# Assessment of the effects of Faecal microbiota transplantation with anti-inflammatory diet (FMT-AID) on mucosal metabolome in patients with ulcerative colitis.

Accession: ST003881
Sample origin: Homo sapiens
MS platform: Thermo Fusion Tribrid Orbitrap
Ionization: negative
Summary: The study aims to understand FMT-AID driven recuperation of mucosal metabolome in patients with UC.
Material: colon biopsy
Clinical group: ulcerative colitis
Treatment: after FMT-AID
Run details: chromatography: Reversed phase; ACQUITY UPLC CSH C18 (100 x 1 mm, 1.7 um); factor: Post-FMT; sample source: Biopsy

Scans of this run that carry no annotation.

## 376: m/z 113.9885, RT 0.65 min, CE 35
[78.2237,821]
[85.3958,812]
[86.0246,836]
[89.1027,858]
[93.2371,907]
[93.7362,999]
[97.8058,841]
[112.3105,916]

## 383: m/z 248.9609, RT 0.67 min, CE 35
[79.9569,92]
[124.0066,999]

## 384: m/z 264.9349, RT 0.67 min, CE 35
[79.9568,95]
[124.0067,999]

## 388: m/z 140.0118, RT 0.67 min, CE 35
[78.9585,999]

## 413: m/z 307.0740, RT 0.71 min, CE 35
[79.9569,71]
[124.0068,999]
[131.0130,273]
[146.0452,54]
[175.0198,908]
[219.0267,49]
[245.0230,96]
[263.0334,89]
[289.0297,544]

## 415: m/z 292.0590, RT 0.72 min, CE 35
[78.9585,45]
[85.0097,90]
[104.0203,102]
[105.0167,41]
[113.0238,44]
[115.0202,74]
[124.0068,425]
[125.0238,199]
[130.0166,197]
[140.0111,51]
[168.0342,79]
[169.0306,152]
[172.0270,117]
[202.0375,51]
[212.0411,72]
[218.0302,111]
[230.0516,999]
[231.0479,452]
[246.0250,125]
[248.0621,91]
[249.0585,46]
[256.0479,189]
[274.0585,483]

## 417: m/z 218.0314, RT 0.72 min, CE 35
[86.0098,26]
[87.0062,43]
[130.0166,5]
[131.0130,14]
[170.0237,22]
[172.0309,8]
[200.0199,17]
[200.0343,46]
[218.0303,999]

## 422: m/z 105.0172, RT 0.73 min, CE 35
[75.0081,369]
[75.0277,476]
[79.9672,362]
[87.0061,506]
[105.0167,999]

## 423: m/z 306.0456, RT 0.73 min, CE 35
[130.0166,207]
[131.0130,261]
[174.0235,913]
[175.0198,684]
[218.0304,67]
[244.0267,138]
[262.0372,140]
[288.0335,999]
[306.0440,182]

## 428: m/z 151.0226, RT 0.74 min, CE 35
[105.0166,999]

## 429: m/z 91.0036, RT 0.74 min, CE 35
[55.6452,847]
[57.0993,998]
[61.8452,876]
[63.6543,975]
[82.1937,999]

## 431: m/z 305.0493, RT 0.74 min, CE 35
[124.0067,65]
[129.0202,65]
[130.0166,269]
[131.0129,149]
[173.0271,470]
[174.0234,916]
[175.0197,238]
[218.0301,41]
[237.0907,49]
[243.0302,120]
[244.0267,41]
[261.0408,120]
[262.0373,46]
[287.0370,999]
[305.0475,186]

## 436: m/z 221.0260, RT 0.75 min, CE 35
[175.0198,999]

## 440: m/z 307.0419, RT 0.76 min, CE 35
[115.0202,77]
[124.0067,364]
[131.0129,289]
[175.0198,999]
[175.0401,49]
[219.0266,47]
[245.0229,85]
[263.0335,101]
[289.0297,622]
[307.0403,110]

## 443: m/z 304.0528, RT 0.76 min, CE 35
[79.9568,72]
[124.0068,999]
[129.0203,88]
[130.0166,135]
[131.0130,43]
[154.0310,62]
[172.0304,106]
[173.0271,429]
[174.0234,288]
[230.0495,89]
[242.0331,44]
[258.0443,72]
[260.0442,52]
[286.0402,481]
[304.0509,102]

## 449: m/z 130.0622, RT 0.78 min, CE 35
[88.0399,999]

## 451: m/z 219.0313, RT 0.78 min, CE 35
[87.0061,999]
[131.0129,93]
[173.0271,717]
[201.0157,272]

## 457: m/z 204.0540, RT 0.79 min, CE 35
[130.0166,609]
[158.0114,999]

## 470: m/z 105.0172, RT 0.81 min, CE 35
[51.7077,50]
[54.4189,44]
[56.2733,55]
[61.2010,47]
[62.2495,51]
[67.7762,49]
[72.9925,50]
[75.0082,308]
[81.6164,43]
[84.4459,46]
[88.7100,45]
[105.0188,999]

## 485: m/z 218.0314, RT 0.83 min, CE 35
[78.9586,34]
[86.0098,30]
[87.0061,42]
[113.0045,13]
[130.0166,16]
[144.0323,8]
[168.0422,16]
[172.0282,11]
[174.0251,8]
[175.0219,6]
[200.0195,16]
[200.0345,7]
[218.0303,999]

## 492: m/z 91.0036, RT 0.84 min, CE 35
[51.5296,792]
[56.2629,943]
[58.8012,879]
[60.5574,939]
[62.7951,766]
[65.0461,999]
[66.9855,866]

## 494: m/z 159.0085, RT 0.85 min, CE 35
[54.0097,121]
[78.9585,191]
[101.0047,736]
[102.9880,168]
[114.9333,659]
[129.8266,119]
[130.9829,167]
[131.0129,999]
[159.0096,755]

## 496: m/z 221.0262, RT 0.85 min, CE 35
[78.9585,580]
[79.8824,56]
[115.0201,83]
[122.9655,667]
[141.8673,61]
[157.0308,66]
[158.9245,272]
[175.0197,999]
[202.9315,604]
[207.0672,59]

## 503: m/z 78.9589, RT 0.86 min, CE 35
[78.9585,999]

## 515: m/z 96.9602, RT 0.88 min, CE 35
[78.9585,999]
[96.9596,64]

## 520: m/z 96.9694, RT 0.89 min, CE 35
[78.9585,999]
[96.9691,109]

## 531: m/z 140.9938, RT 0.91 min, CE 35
[78.9585,999]
[96.9596,65]
[96.9691,267]
[122.9654,116]

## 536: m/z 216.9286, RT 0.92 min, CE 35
[78.9585,776]
[96.9596,202]
[96.9691,999]
[198.9170,87]

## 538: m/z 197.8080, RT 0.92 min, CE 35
[160.8416,391]
[162.8384,999]
[197.8073,477]

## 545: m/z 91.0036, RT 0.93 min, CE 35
[54.1854,873]
[58.4758,893]
[72.6113,828]
[77.7202,999]
[82.4893,891]

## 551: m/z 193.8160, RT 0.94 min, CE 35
[158.8459,999]
[193.8147,327]

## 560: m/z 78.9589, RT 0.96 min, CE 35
[62.9636,12]
[78.9585,999]

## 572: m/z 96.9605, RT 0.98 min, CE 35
[78.9585,999]
[96.9596,61]

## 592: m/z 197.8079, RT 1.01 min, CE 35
[160.8415,372]
[162.8383,999]
[197.8072,463]

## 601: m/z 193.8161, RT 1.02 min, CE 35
[158.8459,999]
[193.8147,298]

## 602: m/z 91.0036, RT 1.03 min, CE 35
[51.5971,814]
[53.7020,909]
[63.8728,835]
[84.6473,999]
[85.6700,955]

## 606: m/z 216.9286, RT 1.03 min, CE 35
[78.9585,781]
[96.9596,177]
[96.9690,999]
[101.0046,47]
[128.0347,57]
[198.9171,94]

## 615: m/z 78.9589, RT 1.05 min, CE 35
[62.9636,6]
[78.9585,999]

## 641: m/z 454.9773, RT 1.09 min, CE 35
[78.9585,94]
[96.9691,462]
[259.0215,999]
[356.9981,76]

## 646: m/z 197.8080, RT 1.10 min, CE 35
[160.8415,380]
[162.8384,999]
[197.8072,451]
